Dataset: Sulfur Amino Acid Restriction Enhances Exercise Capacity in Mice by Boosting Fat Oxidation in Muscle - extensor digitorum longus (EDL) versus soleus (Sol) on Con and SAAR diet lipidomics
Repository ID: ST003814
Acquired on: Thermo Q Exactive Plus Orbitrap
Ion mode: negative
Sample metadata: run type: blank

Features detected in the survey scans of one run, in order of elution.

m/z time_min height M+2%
269.103 6.80 1.4e4 -
224.166 6.83 4.4e4 -
311.187 6.83 3.6e4 -
471.297 6.83 3.0e4 -
499.292 6.83 2.6e4 -
571.313 6.83 2.2e4 -
279.124 6.83 2.1e4 -
368.026 6.83 1.9e4 -
587.344 6.83 1.7e4 -
329.197 6.85 3.7e4 -
539.229 6.85 3.2e4 -
343.046 6.85 1.9e4 -
311.151 6.88 5.7e4 -
659.326 6.88 2.8e4 -
411.239 6.88 2.3e4 -
647.330 6.88 2.1e4 -
722.321 6.88 2.1e4 -
273.208 6.88 1.9e4 -
289.145 6.88 1.7e4 -
291.124 6.88 1.6e4 -
415.198 6.88 1.3e4 -
369.229 6.90 4.1e4 -
341.985 6.90 4.0e4 -
427.270 6.90 3.6e4 -
328.222 6.90 2.4e4 -
352.213 6.90 2.2e4 -
543.318 6.90 2.2e4 -
483.296 6.90 2.1e4 -
445.281 6.90 1.6e4 -
591.303 6.92 5.8e4 -
669.444 6.92 3.6e4 -
695.301 6.92 3.4e4 -
235.122 6.92 3.2e4 -
404.105 6.92 2.9e4 -
615.340 6.92 2.3e4 -
302.206 6.92 2.3e4 -
387.239 6.92 2.2e4 -
365.197 6.92 1.8e4 -
594.277 6.92 1.7e4 -
267.160 6.95 4.8e4 -
357.229 6.95 4.3e4 -
649.345 6.95 3.1e4 -
439.270 6.95 3.0e4 -
455.266 6.95 3.0e4 -
469.281 6.95 2.8e4 -
459.297 6.95 2.4e4 -
373.260 6.95 2.4e4 -
541.338 6.95 2.3e4 -
557.334 6.95 2.2e4 -
224.137 6.95 2.2e4 -
645.351 6.95 2.2e4 -
515.323 6.95 2.1e4 -
705.370 6.95 1.9e4 -
237.077 6.95 1.8e4 -
321.134 6.95 1.6e4 -
613.361 6.95 1.5e4 -
575.272 6.95 1.4e4 -
607.298 6.97 3.9e4 -
453.286 6.97 2.3e4 -
527.323 6.97 2.0e4 -
718.461 6.97 1.7e4 -
575.343 6.97 1.7e4 -
555.318 6.97 1.7e4 -
519.260 7.00 5.3e4 -
385.260 7.00 4.3e4 -
415.271 7.00 2.6e4 -
387.276 7.00 2.3e4 -
365.234 7.00 1.7e4 -
412.162 7.00 1.7e4 -
283.138 7.02 5.5e4 -
511.234 7.02 5.1e4 -
383.244 7.02 4.3e4 -
528.225 7.02 3.2e4 -
367.212 7.02 2.9e4 -
443.302 7.02 2.7e4 -
629.355 7.02 2.0e4 -
265.108 7.02 2.0e4 -
599.344 7.02 1.9e4 -
459.033 7.02 1.8e4 -
223.021 7.05 5.6e4 -
441.286 7.05 5.3e4 -
402.007 7.05 3.5e4 -
391.978 7.05 3.1e4 -
295.138 7.05 2.8e4 -
513.307 7.05 2.5e4 -
381.229 7.05 2.2e4 -
313.094 7.05 2.1e4 -
319.155 7.05 1.9e4 -
309.135 7.05 1.7e4 -
529.339 7.05 1.6e4 -
335.187 7.05 1.4e4 -
399.276 7.07 5.8e4 -
247.171 7.07 2.5e4 -
245.176 7.07 2.2e4 -
571.349 7.07 1.8e4 -
407.169 7.07 1.5e4 -
219.103 7.09 3.6e4 -
401.255 7.09 3.5e4 -
381.265 7.09 3.4e4 -
773.528 7.09 3.4e4 -
411.276 7.09 3.3e4 -
485.313 7.09 3.1e4 -
331.249 7.09 2.8e4 -
555.354 7.09 2.2e4 -
301.145 7.09 1.9e4 -
255.691 7.09 1.8e4 -
835.429 7.12 5.8e4 -
413.291 7.12 4.8e4 -
585.288 7.12 4.0e4 -
497.312 7.12 2.4e4 -
569.254 7.12 2.0e4 -
481.317 7.12 1.9e4 -
457.183 7.12 1.9e4 -
254.185 7.12 1.7e4 -
251.166 7.14 5.7e4 -
425.291 7.14 4.1e4 -
397.260 7.14 4.0e4 -
247.134 7.14 2.4e4 -
393.102 7.14 2.2e4 -
511.328 7.14 1.9e4 -
495.296 7.14 1.9e4 -
203.023 7.14 1.7e4 -
263.853 7.14 1.6e4 -
239.067 7.14 1.6e4 -
278.148 7.14 1.5e4 -
269.103 7.14 1.4e4 -
312.226 7.17 4.1e4 -
458.011 7.17 4.1e4 -
265.284 7.17 3.7e4 -
329.153 7.17 2.8e4 -
205.124 7.17 2.6e4 -
233.119 7.17 2.2e4 -
351.135 7.17 2.2e4 -
420.038 7.17 2.0e4 -
437.209 7.17 1.7e4 -
271.835 7.17 1.7e4 -
409.260 7.17 1.5e4 -
356.172 7.19 3.9e4 -
263.165 7.19 3.9e4 -
311.975 7.19 3.3e4 -
378.154 7.19 3.1e4 -
469.317 7.19 3.1e4 -
418.040 7.19 2.9e4 -
429.286 7.19 2.8e4 -
453.038 7.19 2.3e4 -
395.244 7.19 2.1e4 -
382.131 7.21 4.7e4 -
455.302 7.21 3.9e4 -
323.107 7.21 2.7e4 -
513.343 7.21 2.5e4 -
551.307 7.21 2.4e4 -
461.159 7.21 2.4e4 -
253.083 7.21 1.8e4 -
567.261 7.24 5.5e4 -
300.255 7.24 5.4e4 -
362.292 7.24 5.1e4 -
355.112 7.24 4.1e4 -
353.233 7.24 3.5e4 -
249.114 7.24 3.0e4 -
457.318 7.24 2.8e4 -
261.150 7.24 2.0e4 -
212.138 7.24 1.9e4 -
543.354 7.24 1.7e4 -
211.170 7.24 1.5e4 -
499.328 7.26 3.1e4 -
335.223 7.26 2.8e4 -
404.150 7.26 2.5e4 -
495.333 7.26 1.5e4 -
345.156 7.26 1.5e4 -
427.307 7.29 4.1e4 -
329.176 7.29 2.1e4 -
337.239 7.31 3.3e4 -
467.244 7.31 3.0e4 -
471.333 7.31 2.8e4 -
300.153 7.31 2.6e4 -
423.275 7.31 1.9e4 -
613.360 7.31 1.7e4 -
431.338 7.34 4.4e4 -
439.307 7.34 2.9e4 -
395.281 7.34 2.2e4 -
503.247 7.34 1.8e4 -
299.259 7.34 1.4e4 -
329.270 7.36 5.5e4 -
617.357 7.36 2.7e4 -
677.290 7.36 2.2e4 -
257.949 7.36 1.6e4 -
316.879 7.36 1.4e4 -
434.931 7.39 5.5e4 -
242.082 7.39 2.7e4 -
319.771 7.39 2.2e4 -
386.164 7.39 1.8e4 -
573.331 7.41 5.5e4 -
293.140 7.41 5.3e4 -
529.305 7.41 5.3e4 -
436.929 7.41 2.9e4 -
527.359 7.41 2.1e4 -
485.349 7.41 1.9e4 -
446.049 7.41 1.8e4 -
479.301 7.41 1.7e4 -
305.176 7.41 1.6e4 -
